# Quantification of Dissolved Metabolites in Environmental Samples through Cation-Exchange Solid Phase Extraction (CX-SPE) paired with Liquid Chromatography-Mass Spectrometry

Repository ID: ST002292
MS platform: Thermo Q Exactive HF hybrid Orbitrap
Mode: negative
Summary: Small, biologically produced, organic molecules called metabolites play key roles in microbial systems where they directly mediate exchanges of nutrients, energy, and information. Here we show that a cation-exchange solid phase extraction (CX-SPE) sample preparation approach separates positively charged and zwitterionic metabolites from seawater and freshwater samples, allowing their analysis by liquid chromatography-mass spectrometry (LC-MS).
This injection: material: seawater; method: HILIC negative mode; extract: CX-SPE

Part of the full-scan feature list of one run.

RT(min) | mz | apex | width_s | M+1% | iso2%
16.05 | 242.990 | 6.2e4 | 20 | - | -
16.05 | 61.027 | 5.5e4 | 29 | - | -
16.05 | 141.066 | 4.3e4 | 65 | - | -
16.05 | 241.085 | 4.2e4 | 11 | - | -
16.07 | 116.982 | 1.1e5 | 39 | - | -
16.08 | 139.006 | 6.8e4 | 45 | - | -
16.10 | 162.030 | 4.6e4 | 51 | - | -
16.10 | 211.074 | 4.2e4 | 25 | - | -
16.10 | 176.046 | 3.9e4 | 53 | - | -
16.18 | 122.035 | 2.3e5 | 6 | - | -
16.18 | 124.051 | 1.7e5 | 7 | - | -
16.22 | 110.939 | 9.0e4 | 66 | - | -
16.23 | 161.008 | 1.1e5 | 13 | - | -
16.23 | 272.884 | 6.0e4 | 18 | - | -
16.25 | 117.018 | 2.9e5 | 15 | - | -
16.25 | 195.906 | 8.5e4 | 17 | - | -
16.25 | 61.003 | 4.8e4 | 7 | - | -
16.26 | 99.925 | 6.7e4 | 13 | - | -
16.26 | 227.094 | 4.6e4 | 14 | - | -
16.28 | 136.891 | 6.0e4 | 16 | - | -
16.28 | 61.027 | 5.6e4 | 17 | - | -
16.28 | 118.926 | 4.0e4 | 22 | - | -
16.28 | 187.098 | 4.0e4 | 98 | - | -
16.30 | 117.928 | 1.5e5 | 22 | - | -
16.30 | 212.133 | 7.3e4 | 56 | - | -
16.30 | 61.036 | 6.4e4 | 61 | - | -
16.31 | 122.035 | 2.5e5 | 5 | - | -
16.31 | 114.933 | 8.2e4 | 20 | - | -
16.31 | 139.937 | 5.4e4 | 41 | - | -
16.31 | 79.029 | 4.3e4 | 47 | - | -
16.33 | 138.987 | 4.8e4 | 38 | - | -
16.33 | 255.100 | 3.9e4 | 18 | - | -
16.35 | 99.925 | 1.1e5 | 15 | - | -
16.35 | 193.976 | 4.0e4 | 12 | - | -
16.36 | 124.051 | 2.3e5 | 18 | - | -
16.36 | 61.017 | 8.2e4 | 11 | - | -
16.36 | 155.035 | 4.5e4 | 18 | - | -
16.41 | 61.004 | 4.4e4 | 4 | - | -
16.45 | 122.035 | 2.7e5 | 12 | - | -
16.50 | 61.116 | 1.6e5 | 15 | - | -
16.50 | 90.009 | 1.4e5 | 9 | - | -
16.50 | 212.018 | 7.4e4 | 66 | - | -
16.50 | 227.098 | 6.6e4 | 44 | - | -
16.50 | 426.860 | 4.5e4 | 13 | - | -
16.51 | 61.027 | 4.8e4 | 11 | - | -
16.51 | 143.915 | 4.1e4 | 29 | - | -
16.53 | 223.987 | 6.6e4 | 13 | - | -
16.55 | 109.941 | 7.1e4 | 79 | - | -
16.58 | 122.035 | 2.7e5 | 10 | - | -
16.58 | 124.051 | 1.8e5 | 8 | - | -
16.58 | 212.130 | 5.1e4 | 8 | - | -
16.59 | 227.092 | 4.4e4 | 14 | - | -
16.63 | 136.942 | 1.7e5 | 66 | - | -
16.71 | 110.939 | 8.9e4 | 27 | - | -
16.73 | 66.009 | 3.0e5 | 6 | - | -
16.73 | 141.000 | 9.6e4 | 6 | - | -
16.73 | 117.020 | 4.3e4 | 9 | - | -
16.76 | 258.922 | 8.7e4 | 134 | - | -
16.76 | 217.976 | 6.2e4 | 14 | - | -
16.76 | 61.017 | 6.1e4 | 27 | - | -
16.76 | 61.027 | 5.7e4 | 23 | - | -
16.78 | 320.896 | 1.0e5 | 155 | 22 | -
16.79 | 125.899 | 6.6e4 | 7 | - | -
16.79 | 157.011 | 4.6e4 | 12 | - | -
16.79 | 112.003 | 4.0e4 | 18 | - | -
16.84 | 131.993 | 1.1e5 | 11 | - | -
16.86 | 61.116 | 1.4e5 | 13 | - | -
16.87 | 298.914 | 8.5e4 | 114 | - | -
16.91 | 227.087 | 4.3e4 | 24 | - | -
16.92 | 138.987 | 6.8e4 | 81 | - | -
16.92 | 212.019 | 6.1e4 | 24 | - | -
16.92 | 164.983 | 4.4e4 | 29 | - | -
16.92 | 61.010 | 3.9e4 | 11 | - | -
16.94 | 183.988 | 4.8e4 | 12 | - | -
16.96 | 96.976 | 2.8e5 | 4 | - | -
16.96 | 61.009 | 5.1e4 | 38 | - | -
16.97 | 207.088 | 5.9e4 | 13 | - | -
16.97 | 229.084 | 5.2e4 | 20 | - | -
16.97 | 143.035 | 4.5e4 | 8 | - | -
16.97 | 226.074 | 3.9e4 | 9 | - | -
17.06 | 198.954 | 1.6e5 | 154 | - | -
17.06 | 61.116 | 1.5e5 | 25 | - | -
17.06 | 141.000 | 1.2e5 | 32 | - | -
17.07 | 61.997 | 2.6e5 | 4 | - | -
17.07 | 94.004 | 6.9e4 | 5 | - | -
17.07 | 212.016 | 5.7e4 | 18 | - | -
17.09 | 61.001 | 3.1e5 | 8 | - | -
17.11 | 170.027 | 4.4e4 | 14 | - | -
17.12 | 127.050 | 8.0e4 | 81 | - | -
17.17 | 195.906 | 7.7e4 | 14 | - | -
17.17 | 236.983 | 5.2e4 | 13 | - | -
17.21 | 117.928 | 1.6e5 | 16 | - | -
17.21 | 76.003 | 8.7e4 | 5 | - | -
17.21 | 61.027 | 5.5e4 | 29 | - | -
17.21 | 143.915 | 4.4e4 | 29 | - | -
17.21 | 217.073 | 4.0e4 | 64 | - | -
17.21 | 84.044 | 4.0e4 | 15 | - | -
17.21 | 240.089 | 3.9e4 | 23 | - | -
17.22 | 108.056 | 9.6e4 | 50 | - | -
17.22 | 114.933 | 7.0e4 | 20 | - | -
